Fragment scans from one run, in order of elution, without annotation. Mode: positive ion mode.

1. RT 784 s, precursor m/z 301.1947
110.0715, 10%
112.0884, 11%
129.1026, 100%
130.0904, 5%
132.1029, 6%
136.0622, 18%
139.0873, 5%
140.0829, 6%
147.1136, 5%
157.1075, 7%
183.1237, 10%
195.0774, 8%
200.1508, 16%
213.0881, 13%
223.1094, 5%
240.1346, 14%
255.1072, 12%
258.1433, 10%
260.1958, 13%
272.1353, 34%
273.1397, 8%
289.1640, 8%

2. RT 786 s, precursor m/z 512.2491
93.0412, 12%
110.0712, 49%
116.0706, 100%
117.0738, 14%
120.0677, 13%
159.0734, 12%
187.0699, 12%
204.1307, 11%
212.1045, 12%
217.1200, 12%
230.1170, 10%
239.1164, 10%
244.0932, 15%
256.1334, 12%
267.1104, 18%
268.1201, 11%
268.1475, 11%
314.1714, 9%
396.2287, 10%
402.6518, 10%
458.6883, 10%
510.1598, 11%

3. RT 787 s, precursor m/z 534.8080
127.0871, 48%
129.1014, 18%
155.0817, 100%
156.0804, 16%
195.1125, 13%
234.1433, 19%
244.1276, 15%
245.0808, 14%
246.1484, 11%
252.1348, 32%
253.1414, 22%
319.1387, 12%
330.1641, 11%
360.7088, 11%
387.1945, 11%
409.2245, 13%
415.1746, 11%
423.2465, 13%
457.7573, 32%
458.2604, 25%
515.2910, 14%
533.2339, 13%

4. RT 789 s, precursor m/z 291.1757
110.0730, 11%
113.0723, 6%
118.0861, 5%
120.0821, 6%
128.1067, 6%
129.1026, 100%
130.1054, 7%
136.0764, 12%
143.1175, 21%
147.1118, 9%
155.1164, 5%
156.0752, 11%
165.0547, 8%
182.0823, 7%
185.1279, 6%
209.1013, 6%
212.1398, 8%
230.1513, 9%
240.1360, 6%
247.0297, 5%
248.1557, 5%
255.1335, 5%

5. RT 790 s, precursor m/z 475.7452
101.0714, 12%
102.0550, 26%
116.0706, 39%
126.0568, 23%
129.1025, 91%
144.0654, 11%
147.1183, 12%
156.0757, 57%
185.1064, 12%
225.1034, 14%
227.1015, 15%
235.1187, 23%
236.1172, 12%
240.1343, 28%
244.1301, 23%
253.1307, 100%
254.1308, 26%
258.1429, 33%
272.1253, 13%
274.1587, 11%
382.1807, 12%
467.2262, 11%

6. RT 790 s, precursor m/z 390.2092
110.0708, 66%
120.0805, 15%
129.1021, 24%
130.0867, 22%
141.1010, 27%
147.0790, 16%
147.1100, 31%
183.1122, 23%
199.1070, 20%
215.1395, 100%
216.1369, 20%
225.1011, 17%
227.1747, 18%
228.0985, 18%
244.1642, 16%
256.0935, 15%
267.1075, 31%
320.1688, 18%
321.1768, 21%
354.1710, 21%
354.6711, 20%
356.1428, 22%

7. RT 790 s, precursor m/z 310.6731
102.0543, 22%
103.0548, 13%
110.0726, 40%
120.0799, 35%
129.0661, 12%
129.1018, 100%
130.0870, 11%
130.1041, 14%
132.0975, 11%
136.0754, 92%
139.0863, 21%
147.0760, 12%
147.1112, 27%
165.0555, 28%
182.0802, 28%
201.1229, 13%
213.1226, 34%
226.1584, 17%
229.0309, 12%
240.1352, 16%
247.1080, 15%
248.1078, 12%

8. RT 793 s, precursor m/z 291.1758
110.0684, 14%
112.0879, 13%
115.0860, 18%
120.0824, 26%
129.1022, 100%
130.0883, 29%
136.0746, 45%
141.0635, 13%
143.1162, 17%
147.1127, 15%
152.0554, 43%
165.0522, 24%
173.1254, 12%
177.0997, 13%
182.0813, 13%
201.1225, 14%
211.1103, 12%
221.1006, 15%
226.1555, 12%
244.1648, 14%
270.1939, 12%
275.1280, 13%

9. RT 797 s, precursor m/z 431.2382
110.0716, 16%
115.0834, 13%
129.1010, 35%
130.0477, 14%
136.0766, 25%
141.1022, 100%
169.0974, 57%
173.1269, 16%
182.0811, 13%
187.0706, 18%
187.1142, 16%
203.1374, 12%
217.0780, 15%
227.1036, 25%
310.1749, 27%
314.1289, 14%
341.1828, 44%
374.2044, 21%
382.2010, 13%
384.1874, 14%
387.1978, 16%
395.7052, 23%

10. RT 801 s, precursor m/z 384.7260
102.0545, 26%
110.0597, 16%
129.1026, 18%
136.0757, 9%
147.1135, 20%
155.0815, 100%
156.0821, 9%
173.0916, 64%
183.0774, 19%
183.1495, 37%
201.0872, 11%
211.1424, 30%
212.1450, 12%
226.1550, 14%
244.1649, 98%
245.1673, 12%
280.1267, 13%
285.1776, 18%
325.1871, 58%
341.1845, 11%
358.2103, 37%
359.2086, 13%

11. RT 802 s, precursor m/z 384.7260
102.0551, 17%
110.0705, 14%
128.0697, 11%
129.1021, 30%
130.0871, 11%
147.1122, 24%
155.0821, 75%
173.0922, 76%
183.0768, 21%
183.1486, 33%
201.0861, 12%
211.1438, 21%
215.1379, 11%
226.1538, 13%
244.1648, 100%
280.1299, 10%
285.1784, 17%
313.1840, 12%
325.1856, 55%
326.1875, 16%
341.1810, 16%
358.2086, 38%

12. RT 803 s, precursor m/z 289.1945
91.0575, 15%
110.0729, 27%
112.0888, 15%
113.0714, 100%
119.0512, 12%
120.0780, 18%
125.0741, 16%
129.1030, 41%
130.0848, 10%
132.0821, 10%
132.1013, 37%
136.0760, 20%
141.0658, 42%
142.0695, 9%
149.0623, 13%
153.1045, 14%
155.0846, 9%
181.1335, 13%
209.1274, 32%
229.1471, 15%
235.0851, 15%
255.1301, 21%

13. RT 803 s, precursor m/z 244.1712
103.0562, 10%
110.0243, 15%
110.0707, 19%
112.0847, 18%
113.1068, 13%
115.0865, 18%
120.0789, 21%
128.0721, 11%
129.1017, 100%
130.0863, 12%
132.1045, 16%
141.1021, 25%
145.9804, 9%
147.1124, 20%
157.1364, 11%
166.0865, 48%
169.0964, 14%
173.1296, 22%
184.0942, 11%
212.0898, 17%
227.1305, 12%
242.1917, 14%

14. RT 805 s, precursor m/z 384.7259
129.1020, 36%
136.0768, 21%
147.1133, 22%
155.0811, 90%
173.0921, 69%
175.0706, 16%
183.0761, 33%
183.1495, 51%
197.0936, 17%
211.1441, 42%
226.1562, 32%
244.1656, 100%
245.1670, 27%
256.1301, 18%
273.1562, 32%
280.1251, 19%
280.1681, 20%
285.1751, 29%
325.1872, 88%
341.1820, 30%
358.2075, 60%
359.2106, 18%

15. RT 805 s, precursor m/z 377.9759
110.0703, 30%
120.0824, 17%
129.1018, 100%
130.0867, 73%
130.1058, 17%
147.0780, 29%
147.1120, 76%
185.1651, 63%
201.1229, 25%
213.0881, 20%
213.1591, 16%
216.1344, 23%
234.1449, 67%
237.1347, 26%
241.1307, 27%
244.0523, 20%
255.1490, 16%
272.1721, 17%
321.1753, 83%
322.1782, 21%
365.1922, 19%
371.1566, 15%

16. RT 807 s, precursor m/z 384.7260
102.0551, 23%
110.0689, 20%
129.0656, 21%
129.1020, 56%
130.0863, 25%
136.0757, 55%
147.1127, 39%
155.0821, 89%
157.0619, 27%
159.0795, 24%
173.0926, 66%
175.0707, 28%
182.0797, 20%
183.0771, 44%
183.1490, 37%
193.0937, 20%
211.1444, 38%
244.1651, 100%
273.1572, 37%
325.1863, 52%
341.1823, 25%
358.2101, 42%

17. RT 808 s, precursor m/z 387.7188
102.0553, 48%
120.0824, 26%
129.0675, 48%
129.1026, 42%
141.0657, 21%
143.1195, 23%
147.1134, 29%
155.0823, 53%
159.0759, 53%
173.0917, 52%
183.1499, 45%
187.0715, 52%
201.0891, 25%
201.1252, 22%
211.1459, 21%
215.1389, 100%
244.1667, 34%
245.1644, 22%
256.1270, 47%
273.1550, 30%
325.1902, 34%
358.2073, 31%

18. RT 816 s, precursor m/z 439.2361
110.0701, 15%
116.0702, 8%
129.1026, 10%
136.0773, 8%
141.1036, 9%
143.1177, 70%
166.0859, 12%
171.1129, 57%
199.1051, 11%
215.1396, 100%
216.1413, 13%
227.1037, 16%
239.1133, 11%
267.1070, 24%
300.1344, 16%
331.1668, 11%
352.1968, 17%
354.1716, 83%
354.6736, 36%
356.1464, 14%
396.1524, 15%
424.1480, 14%

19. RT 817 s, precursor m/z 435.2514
110.0708, 6%
140.0712, 15%
143.1184, 5%
159.0769, 5%
168.0661, 12%
169.0959, 8%
171.1149, 4%
185.0919, 9%
203.1022, 100%
204.1050, 7%
211.1427, 5%
213.0855, 7%
215.1387, 8%
231.0981, 76%
232.0993, 11%
244.1657, 31%
284.1232, 5%
302.1358, 10%
325.1885, 17%
354.1727, 7%
358.2085, 13%
396.2247, 11%

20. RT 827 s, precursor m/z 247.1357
93.0449, 10%
98.0249, 35%
103.0546, 54%
104.9253, 10%
109.0399, 14%
110.0238, 43%
110.0718, 47%
113.1071, 43%
114.1114, 24%
116.0729, 14%
120.0803, 100%
124.0393, 16%
129.1035, 41%
130.0894, 15%
132.1039, 26%
136.0909, 14%
141.1026, 56%
144.1289, 10%
155.1216, 14%
157.1049, 10%
166.0856, 13%
219.0064, 10%

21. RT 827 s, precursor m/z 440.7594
102.0558, 45%
110.0717, 60%
129.1024, 100%
132.1021, 47%
136.0757, 46%
141.1022, 95%
165.0538, 31%
169.0964, 49%
182.0805, 51%
195.0868, 49%
197.1633, 33%
213.0883, 69%
215.1386, 73%
217.0845, 40%
231.0983, 45%
233.1485, 65%
308.1712, 55%
314.1350, 55%
316.1623, 62%
408.2723, 33%
427.2162, 30%
436.2639, 91%

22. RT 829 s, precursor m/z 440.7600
110.0730, 41%
120.0813, 31%
129.1028, 100%
136.0779, 38%
141.1026, 63%
169.0979, 32%
182.0799, 69%
185.0930, 37%
195.0857, 35%
213.0853, 72%
215.1392, 68%
217.0838, 29%
231.0991, 60%
233.1485, 45%
241.0835, 44%
308.1736, 47%
314.1337, 41%
316.1645, 33%
322.1873, 38%
324.6768, 31%
427.2192, 30%
436.2635, 100%

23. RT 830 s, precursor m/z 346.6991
113.0705, 18%
115.0860, 11%
118.0861, 26%
129.1016, 23%
130.0468, 12%
136.0756, 41%
138.0669, 14%
155.0813, 26%
159.0771, 14%
173.1292, 15%
183.1107, 17%
185.1027, 19%
192.1029, 12%
201.1231, 97%
228.1343, 23%
233.1462, 13%
256.1257, 25%
261.1228, 21%
303.1452, 100%
304.1483, 19%
311.1794, 16%
320.1698, 47%

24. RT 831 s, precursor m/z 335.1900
102.0550, 38%
120.0779, 27%
127.0859, 53%
129.1015, 100%
136.0753, 41%
137.0801, 27%
147.1124, 39%
155.0804, 38%
156.0791, 24%
181.0630, 22%
201.1225, 33%
209.1067, 30%
212.1210, 29%
226.1574, 33%
235.1165, 40%
255.1408, 24%
263.1173, 28%
264.1031, 34%
279.1358, 23%
281.1247, 75%
292.1435, 22%
320.1365, 23%

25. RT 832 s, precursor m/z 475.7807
115.0878, 28%
120.0804, 23%
129.1019, 25%
143.0821, 39%
169.1361, 15%
171.1121, 17%
201.1245, 22%
203.1035, 55%
215.1402, 92%
229.1219, 17%
231.0965, 16%
235.0930, 18%
240.1348, 15%
244.0911, 27%
244.1343, 17%
247.1260, 32%
276.1346, 22%
286.1693, 15%
356.2079, 19%
357.1841, 17%
404.7323, 100%
405.2348, 36%

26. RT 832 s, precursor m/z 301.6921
110.0712, 20%
118.0910, 21%
120.0803, 22%
129.1024, 100%
130.0875, 20%
132.1003, 33%
136.0764, 26%
147.1112, 31%
155.0806, 29%
167.0477, 16%
184.0691, 35%
187.1076, 27%
196.1457, 38%
197.1294, 35%
201.1227, 19%
212.0713, 24%
224.1376, 19%
240.1326, 25%
248.1589, 26%
254.1247, 19%
278.1066, 16%
296.1249, 17%

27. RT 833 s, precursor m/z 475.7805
120.0763, 21%
129.1023, 20%
136.0754, 15%
143.0822, 20%
159.0906, 17%
165.1017, 21%
169.1000, 17%
201.1232, 24%
203.1028, 49%
215.1382, 100%
216.1400, 24%
225.1244, 23%
227.1021, 15%
229.1216, 18%
231.1078, 18%
235.0930, 22%
244.0928, 21%
249.1686, 19%
356.2005, 18%
404.7350, 32%
405.2326, 58%
474.2581, 16%

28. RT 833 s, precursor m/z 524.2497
110.0719, 10%
129.1018, 18%
132.1003, 7%
133.0637, 11%
136.0747, 100%
155.0812, 7%
159.0763, 7%
177.0337, 7%
200.1411, 7%
212.1378, 7%
213.0510, 9%
217.0839, 11%
229.1579, 9%
231.0630, 19%
244.1665, 6%
248.0879, 16%
249.1591, 28%
250.1649, 7%
277.1508, 11%
279.0953, 17%
453.1990, 7%
485.3105, 9%

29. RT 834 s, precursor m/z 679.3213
110.0713, 16%
213.0863, 11%
235.1191, 10%
265.1311, 4%
314.1379, 6%
320.1714, 22%
332.1450, 52%
333.1464, 7%
348.1655, 100%
349.1679, 26%
451.1947, 5%
469.2013, 10%
560.2421, 10%

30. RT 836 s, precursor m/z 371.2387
110.0715, 100%
113.0704, 14%
115.0494, 15%
127.0872, 28%
129.0656, 11%
129.1011, 49%
130.0856, 75%
132.1025, 12%
141.0670, 12%
147.1130, 45%
156.0785, 29%
157.0610, 12%
178.1356, 12%
181.1075, 12%
192.0739, 11%
197.1277, 76%
201.1222, 14%
209.1016, 16%
253.1658, 12%
260.1982, 11%
266.1660, 12%
270.1797, 11%

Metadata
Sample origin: Homo sapiens
Acquired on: maXis
Material: sputum
Clinical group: cystic fibrosis
Method: maXis instrument, HPLC
Dataset: CF sputum HPLC CF v non-CF maxis
Tags: Cystic Fibrosis
